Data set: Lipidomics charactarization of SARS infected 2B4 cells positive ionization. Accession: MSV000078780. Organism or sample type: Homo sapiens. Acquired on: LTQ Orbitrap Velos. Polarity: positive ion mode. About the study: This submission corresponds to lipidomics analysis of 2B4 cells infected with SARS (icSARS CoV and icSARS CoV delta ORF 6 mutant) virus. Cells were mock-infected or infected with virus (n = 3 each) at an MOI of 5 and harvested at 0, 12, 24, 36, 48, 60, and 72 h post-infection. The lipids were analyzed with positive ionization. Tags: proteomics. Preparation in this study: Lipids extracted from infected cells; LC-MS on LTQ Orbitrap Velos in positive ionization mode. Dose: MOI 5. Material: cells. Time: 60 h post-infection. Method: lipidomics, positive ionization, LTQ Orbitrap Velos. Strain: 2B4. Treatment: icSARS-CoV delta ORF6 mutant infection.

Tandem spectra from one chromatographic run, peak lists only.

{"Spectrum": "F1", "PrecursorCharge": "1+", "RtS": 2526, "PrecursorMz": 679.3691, "mz": [662.258,623.430,323.295,321.978,305.252], "rel_int": [0.90,0.07,1.00,0.33,0.16]}

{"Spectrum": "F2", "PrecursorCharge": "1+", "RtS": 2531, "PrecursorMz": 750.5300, "mz": [732.525,609.524,390.245,387.257,386.262,385.255,366.250,365.247,364.231], "rel_int": [0.13,1.00,0.10,0.12,0.12,0.06,0.15,0.31,0.30]}

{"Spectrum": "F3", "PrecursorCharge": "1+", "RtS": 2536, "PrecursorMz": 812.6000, "mz": [627.575,186.002,185.010,184.017], "rel_int": [0.22,0.05,0.21,1.00]}

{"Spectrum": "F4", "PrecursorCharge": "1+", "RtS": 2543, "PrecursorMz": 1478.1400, "mz": [1419.101,943.655,774.641,760.632,744.638,734.610,732.714,719.627,718.626], "rel_int": [0.07,0.11,0.16,0.70,0.08,0.05,0.14,0.05,1.00]}

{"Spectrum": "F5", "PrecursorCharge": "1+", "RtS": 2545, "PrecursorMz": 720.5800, "mz": [186.021,184.996,184.023], "rel_int": [0.11,0.26,1.00]}

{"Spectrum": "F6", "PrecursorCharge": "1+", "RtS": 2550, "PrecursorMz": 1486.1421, "mz": [1427.238,951.710,901.769,794.720,782.623,769.646,768.613,744.640,742.614,732.599,718.612,692.711], "rel_int": [0.07,0.08,0.05,0.12,0.16,0.04,1.00,0.09,0.05,0.15,0.88,0.08]}

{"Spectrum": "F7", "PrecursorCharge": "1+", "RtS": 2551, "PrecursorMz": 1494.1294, "mz": [1435.151,943.662,917.718,774.611,761.609,760.612,748.603,734.600], "rel_int": [0.06,0.06,0.05,0.17,0.05,1.00,0.14,0.87]}

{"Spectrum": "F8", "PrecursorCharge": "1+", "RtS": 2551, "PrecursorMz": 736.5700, "mz": [718.552,378.232,359.253,186.008,184.994,184.017], "rel_int": [0.04,0.20,0.07,0.13,0.31,1.00]}

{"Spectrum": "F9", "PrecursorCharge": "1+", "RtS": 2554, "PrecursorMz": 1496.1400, "mz": [1437.121,944.715,776.729,775.669,774.681,762.661,761.651,760.649,750.652,749.656,748.642,736.640,735.630,734.630], "rel_int": [0.11,0.07,0.09,0.13,0.08,0.60,1.00,0.55,0.07,0.13,0.06,0.50,0.87,0.54]}

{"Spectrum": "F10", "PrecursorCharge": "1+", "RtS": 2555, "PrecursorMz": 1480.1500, "mz": [1421.138,944.718,775.622,762.622,761.651,760.643,746.626,745.640,744.638,734.623,733.688,720.609,719.625,718.617], "rel_int": [0.15,0.14,0.16,0.41,0.77,0.50,0.23,0.19,0.13,0.25,0.13,0.57,1.00,0.59]}

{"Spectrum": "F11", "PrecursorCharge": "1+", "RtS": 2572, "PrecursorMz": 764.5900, "mz": [705.585,623.525,187.013,186.010,185.011,184.007], "rel_int": [0.07,0.05,0.12,0.53,0.52,1.00]}

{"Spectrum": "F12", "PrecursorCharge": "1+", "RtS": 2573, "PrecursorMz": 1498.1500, "mz": [1439.165,776.643,775.713,764.621,763.623,762.608,761.629,760.667,750.642,738.615,737.632,736.603,735.598,734.589], "rel_int": [0.16,0.18,0.14,0.25,0.80,1.00,0.74,0.22,0.17,0.20,0.73,0.95,0.70,0.24]}

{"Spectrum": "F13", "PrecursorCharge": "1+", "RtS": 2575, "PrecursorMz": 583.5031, "mz": [565.512,547.495,527.347,509.557,491.458,287.170,285.150,279.219,277.189,271.239,269.185,267.165,203.116,201.096], "rel_int": [0.30,0.05,0.25,0.09,0.18,0.07,0.15,1.00,0.08,0.07,0.21,0.08,0.09,0.06]}

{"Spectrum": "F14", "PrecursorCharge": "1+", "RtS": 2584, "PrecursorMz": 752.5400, "mz": [734.546,611.547,392.263,391.253,390.262,389.297,388.286,387.278,366.264,365.253,364.239,363.257,362.245,361.251], "rel_int": [0.57,0.18,0.54,1.00,0.59,0.26,0.33,0.16,0.38,0.73,0.55,0.16,0.22,0.13]}

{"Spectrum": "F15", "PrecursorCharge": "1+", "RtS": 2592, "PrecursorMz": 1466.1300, "mz": [1407.113,944.698,943.652,918.722,774.619,762.561,761.606,760.581,734.553,732.603,720.681,706.581,705.601,704.570], "rel_int": [0.07,0.13,0.16,0.07,0.16,0.14,0.33,1.00,0.19,0.19,0.10,0.85,0.26,0.11]}

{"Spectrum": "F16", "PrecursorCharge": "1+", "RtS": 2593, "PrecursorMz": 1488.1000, "mz": [911.649,910.737,885.655,884.754,784.794,770.711,769.558,768.671,758.643,744.692,733.542,728.639,720.692,718.769], "rel_int": [1.00,0.44,0.81,0.32,0.21,0.26,0.13,0.26,0.15,0.69,0.17,0.19,0.12,0.22]}

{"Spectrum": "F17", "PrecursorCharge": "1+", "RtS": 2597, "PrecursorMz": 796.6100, "mz": [779.390,655.585,185.981,184.976,183.990], "rel_int": [0.15,0.04,0.08,0.22,1.00]}

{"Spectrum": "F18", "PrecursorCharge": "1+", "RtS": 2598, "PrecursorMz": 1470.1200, "mz": [1411.135,918.841,750.660,749.638,748.691,736.625,735.598,734.596], "rel_int": [0.05,0.05,0.09,0.16,0.11,0.59,1.00,0.66]}

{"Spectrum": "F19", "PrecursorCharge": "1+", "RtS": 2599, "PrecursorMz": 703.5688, "mz": [685.606,605.511,463.274,184.004], "rel_int": [0.15,0.13,0.04,1.00]}

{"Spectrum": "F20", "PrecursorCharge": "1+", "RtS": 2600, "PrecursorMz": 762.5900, "mz": [186.022,185.002,184.033], "rel_int": [0.11,0.27,1.00]}

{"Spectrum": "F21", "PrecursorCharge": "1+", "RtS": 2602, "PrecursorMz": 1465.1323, "mz": [1406.275,945.695,944.712,943.695,917.663,775.653,774.642,761.624,760.632,734.633,731.597,719.624,705.603,704.584], "rel_int": [0.08,0.07,0.17,0.47,0.10,0.08,0.15,0.63,1.00,0.17,0.16,0.10,0.66,0.58]}

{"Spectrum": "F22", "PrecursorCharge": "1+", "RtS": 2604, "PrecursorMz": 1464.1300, "mz": [1405.164,944.779,943.722,774.702,761.718,760.642,734.644,730.710,718.703,705.190,704.579,703.652], "rel_int": [0.06,0.17,0.17,0.12,0.12,1.00,0.06,0.10,0.09,0.05,0.75,0.09]}

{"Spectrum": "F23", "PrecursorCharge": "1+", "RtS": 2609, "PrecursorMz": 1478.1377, "mz": [1419.181,943.717,786.626,774.646,761.633,760.632,744.637,734.602,732.652,718.612,717.654,692.665], "rel_int": [0.08,0.11,0.06,0.14,0.05,0.71,0.15,0.09,0.11,1.00,0.04,0.06]}

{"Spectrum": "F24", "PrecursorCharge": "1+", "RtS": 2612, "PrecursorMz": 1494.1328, "mz": [1435.161,943.766,917.645,774.652,760.647,748.610,734.617], "rel_int": [0.06,0.05,0.05,0.14,1.00,0.13,0.92]}

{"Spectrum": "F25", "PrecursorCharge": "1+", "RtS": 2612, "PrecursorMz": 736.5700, "mz": [186.036,185.021,184.037], "rel_int": [0.13,0.29,1.00]}

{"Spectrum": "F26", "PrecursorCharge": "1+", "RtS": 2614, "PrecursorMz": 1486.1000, "mz": [951.904,794.609,782.688,768.734,744.606,742.742,739.001,725.718,719.779,718.687,706.781,700.605], "rel_int": [0.10,0.13,0.11,0.36,0.04,0.24,0.07,0.14,0.12,1.00,0.24,0.12]}

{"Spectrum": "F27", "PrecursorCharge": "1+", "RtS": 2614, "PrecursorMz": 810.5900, "mz": [751.547,750.548,749.551,627.566,626.535,625.548,184.004], "rel_int": [0.48,1.00,0.09,0.08,0.16,0.06,0.74]}

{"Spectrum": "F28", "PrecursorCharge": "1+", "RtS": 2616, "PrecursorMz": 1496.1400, "mz": [1437.218,945.676,776.640,775.632,774.632,762.631,761.642,760.620,750.615,749.614,748.661,736.600,735.606,734.590], "rel_int": [0.12,0.06,0.10,0.14,0.05,0.60,1.00,0.58,0.06,0.14,0.09,0.52,0.93,0.56]}

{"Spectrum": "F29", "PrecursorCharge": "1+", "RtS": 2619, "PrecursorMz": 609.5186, "mz": [591.564,573.620,553.413,535.549,517.558,355.049,311.217,305.309,287.303,285.241,279.219,277.243,269.245,261.247], "rel_int": [0.41,0.05,0.09,0.07,0.06,0.35,0.09,0.19,0.05,0.04,1.00,0.06,0.05,0.05]}

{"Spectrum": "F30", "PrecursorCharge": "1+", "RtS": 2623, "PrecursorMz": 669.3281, "mz": [652.233,339.959,295.207,277.200], "rel_int": [1.00,0.26,0.80,0.08]}

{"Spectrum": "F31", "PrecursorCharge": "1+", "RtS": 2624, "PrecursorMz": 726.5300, "mz": [708.559,586.218,585.537,390.263,366.237,365.259,364.259,363.286,362.271,361.267,337.262], "rel_int": [0.26,0.04,1.00,0.50,0.29,0.56,0.39,0.13,0.17,0.09,0.12]}

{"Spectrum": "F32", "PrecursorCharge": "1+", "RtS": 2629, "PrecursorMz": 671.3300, "mz": [654.317,653.647,341.968,340.969,340.072,297.248,296.259,295.228,277.252], "rel_int": [1.00,0.16,0.20,0.06,0.10,0.23,0.21,0.53,0.06]}

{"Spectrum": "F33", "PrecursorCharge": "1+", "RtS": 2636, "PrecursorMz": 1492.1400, "mz": [1433.084,944.675,943.681,915.680,786.667,774.637,761.617,760.606,758.610,746.625,734.692,732.599,731.714,706.585], "rel_int": [0.07,0.04,0.11,0.05,0.18,0.13,0.09,0.90,0.07,0.13,0.04,1.00,0.05,0.18]}

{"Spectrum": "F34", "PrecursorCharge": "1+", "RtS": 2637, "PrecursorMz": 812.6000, "mz": [627.586,184.984,184.028], "rel_int": [0.13,0.15,1.00]}

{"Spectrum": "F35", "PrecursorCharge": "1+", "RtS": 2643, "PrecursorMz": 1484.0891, "mz": [794.835,768.854,766.779,764.712,763.680,750.659,749.672,748.718,736.685,735.637,734.694,730.772,723.654,716.645], "rel_int": [0.42,0.22,0.36,0.29,0.25,0.71,1.00,0.58,0.62,0.70,0.70,0.22,0.26,0.42]}

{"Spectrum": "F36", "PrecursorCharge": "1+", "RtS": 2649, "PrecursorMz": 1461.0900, "mz": [943.729,941.799,901.963,885.405,884.718,883.930,858.648,770.666,769.819,768.805,760.651,705.682,691.724,308.139], "rel_int": [0.08,0.10,0.06,0.07,1.00,0.09,0.06,0.05,0.11,0.09,0.05,0.06,0.05,0.06]}

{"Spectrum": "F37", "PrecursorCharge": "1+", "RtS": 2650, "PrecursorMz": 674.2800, "mz": [657.368,656.527,364.235,311.232], "rel_int": [0.09,0.16,1.00,0.21]}

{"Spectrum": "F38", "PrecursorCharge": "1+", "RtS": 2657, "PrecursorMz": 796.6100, "mz": [655.610,184.970,184.029], "rel_int": [0.19,0.10,1.00]}

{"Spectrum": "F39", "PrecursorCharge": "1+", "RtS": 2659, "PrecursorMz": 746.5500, "mz": [703.499,605.553,577.552,184.943,184.027], "rel_int": [0.26,0.21,0.07,0.10,1.00]}

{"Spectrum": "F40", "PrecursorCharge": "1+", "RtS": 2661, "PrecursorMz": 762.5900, "mz": [385.274,378.251,186.007,185.020,184.027], "rel_int": [0.04,0.10,0.11,0.32,1.00]}

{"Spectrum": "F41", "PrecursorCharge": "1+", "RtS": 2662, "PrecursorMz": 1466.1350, "mz": [1407.167,944.763,943.695,774.619,761.591,760.615,734.630,732.589,720.620,706.595,705.594], "rel_int": [0.07,0.06,0.13,0.14,0.12,0.81,0.13,0.15,0.10,1.00,0.05]}

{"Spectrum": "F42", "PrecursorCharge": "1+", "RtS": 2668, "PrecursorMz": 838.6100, "mz": [653.580,185.995,184.979,184.010], "rel_int": [0.38,0.06,0.21,1.00]}

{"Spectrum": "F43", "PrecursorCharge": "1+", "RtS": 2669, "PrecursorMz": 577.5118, "mz": [521.393,503.495,321.256,265.212,247.187,239.176,237.126,221.216,165.106,151.164,149.062,137.060,135.046,123.052], "rel_int": [0.06,0.18,0.26,1.00,0.21,0.52,0.04,0.05,0.06,0.06,0.07,0.05,0.07,0.05]}

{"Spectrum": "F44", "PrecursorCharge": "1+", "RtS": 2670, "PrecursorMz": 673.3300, "mz": [656.295,655.473,617.453,343.984,342.950,341.987,339.981,298.294,297.223,296.228,295.227,279.260,278.259], "rel_int": [1.00,0.19,0.04,0.05,0.09,0.12,0.04,0.07,0.38,0.30,0.20,0.04,0.05]}

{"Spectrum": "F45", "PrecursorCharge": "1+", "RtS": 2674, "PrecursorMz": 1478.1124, "mz": [1419.076,943.674,901.622,786.786,774.604,761.632,760.611,744.661,732.683,718.608,717.856,692.532], "rel_int": [0.09,0.10,0.04,0.09,0.15,0.07,0.81,0.09,0.16,1.00,0.07,0.10]}

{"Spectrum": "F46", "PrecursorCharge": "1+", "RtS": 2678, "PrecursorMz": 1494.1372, "mz": [1435.188,943.725,917.684,774.615,762.605,761.620,760.644,748.657,734.631,733.628,732.630], "rel_int": [0.05,0.06,0.06,0.14,0.06,0.12,1.00,0.12,0.86,0.13,0.06]}

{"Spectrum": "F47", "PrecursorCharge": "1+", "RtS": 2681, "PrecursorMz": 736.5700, "mz": [186.034,185.014,184.027], "rel_int": [0.13,0.31,1.00]}

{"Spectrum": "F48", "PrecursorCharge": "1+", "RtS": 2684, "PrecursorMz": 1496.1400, "mz": [1437.199,918.656,776.636,775.638,774.684,762.601,761.614,760.630,750.626,749.609,748.701,736.577,735.580,734.583], "rel_int": [0.12,0.08,0.10,0.13,0.09,0.66,1.00,0.56,0.08,0.14,0.10,0.54,0.92,0.66]}

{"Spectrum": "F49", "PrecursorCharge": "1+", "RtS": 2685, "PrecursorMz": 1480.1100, "mz": [1421.204,775.730,774.622,762.618,761.580,760.607,748.653,746.614,734.621,732.582,720.667,719.596,718.607,706.594], "rel_int": [0.25,0.10,0.28,0.47,0.66,0.86,0.23,0.22,0.23,0.40,1.00,0.81,0.58,0.14]}

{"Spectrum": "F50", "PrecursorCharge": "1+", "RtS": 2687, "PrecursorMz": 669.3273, "mz": [652.311,651.677,339.980,295.235,277.254], "rel_int": [1.00,0.16,0.29,0.87,0.09]}

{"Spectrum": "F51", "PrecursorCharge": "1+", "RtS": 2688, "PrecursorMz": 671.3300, "mz": [654.257,342.029,341.060,340.044,297.297,296.323,295.255,277.297], "rel_int": [1.00,0.20,0.05,0.11,0.26,0.10,0.57,0.05]}

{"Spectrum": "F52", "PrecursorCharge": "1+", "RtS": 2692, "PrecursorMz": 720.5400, "mz": [580.204,579.529,578.615,577.562,184.015], "rel_int": [0.04,1.00,0.15,0.10,0.16]}

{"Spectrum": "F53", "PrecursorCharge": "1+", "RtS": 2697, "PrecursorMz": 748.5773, "mz": [730.561,607.583,385.284,364.248,184.059], "rel_int": [0.10,0.08,0.22,0.58,1.00]}

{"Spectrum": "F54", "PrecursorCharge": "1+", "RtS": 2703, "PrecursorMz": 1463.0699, "mz": [943.769,884.699,774.722,772.651,770.733,760.643,745.642,744.602,732.796,719.700,718.964,703.681,604.733,577.590], "rel_int": [1.00,0.09,0.15,0.08,0.12,0.79,0.14,0.13,0.08,0.08,0.11,0.62,0.13,0.17]}

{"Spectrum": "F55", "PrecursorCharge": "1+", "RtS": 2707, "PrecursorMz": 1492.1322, "mz": [1433.190,943.693,915.726,786.627,774.643,760.618,758.619,746.622,734.603,732.625,706.606], "rel_int": [0.07,0.09,0.04,0.18,0.15,0.85,0.07,0.12,0.05,1.00,0.16]}

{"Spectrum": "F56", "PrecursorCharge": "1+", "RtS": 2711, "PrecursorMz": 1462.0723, "mz": [941.866,885.648,884.817,855.679,770.839,760.687,759.368,744.579,732.756,718.663,702.732,692.738,603.588,577.515], "rel_int": [0.23,0.29,0.19,0.10,0.20,0.14,0.26,1.00,0.11,0.94,0.14,0.27,0.89,0.48]}

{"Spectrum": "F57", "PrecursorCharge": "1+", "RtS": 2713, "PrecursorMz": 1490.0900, "mz": [1431.131,970.890,969.789,787.674,786.657,784.728,774.763,760.634,758.636,746.721,744.580,732.686,730.677,704.672], "rel_int": [0.18,0.21,0.15,0.19,0.56,0.13,0.20,1.00,0.44,0.14,0.26,0.45,0.73,0.32]}

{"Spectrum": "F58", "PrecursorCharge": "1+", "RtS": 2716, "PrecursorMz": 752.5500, "mz": [734.580,611.550,394.292,393.296,392.288,391.282,390.279,388.294,366.248,365.255,364.264,363.292,361.280,360.251], "rel_int": [0.33,1.00,0.25,0.44,0.33,0.09,0.64,0.10,0.12,0.24,0.20,0.19,0.10,0.13]}

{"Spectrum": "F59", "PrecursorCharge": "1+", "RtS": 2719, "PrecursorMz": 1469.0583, "mz": [1410.239,918.747,763.780,762.745,761.680,760.774,749.734,748.685,735.701,734.632,733.832,708.639,707.727,706.663], "rel_int": [0.14,0.08,0.09,0.22,0.32,0.12,0.11,0.11,1.00,0.97,0.16,0.29,0.21,0.10]}

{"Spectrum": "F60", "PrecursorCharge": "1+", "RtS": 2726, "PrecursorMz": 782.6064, "mz": [723.533,641.574,599.537,184.007], "rel_int": [0.88,0.08,0.16,1.00]}
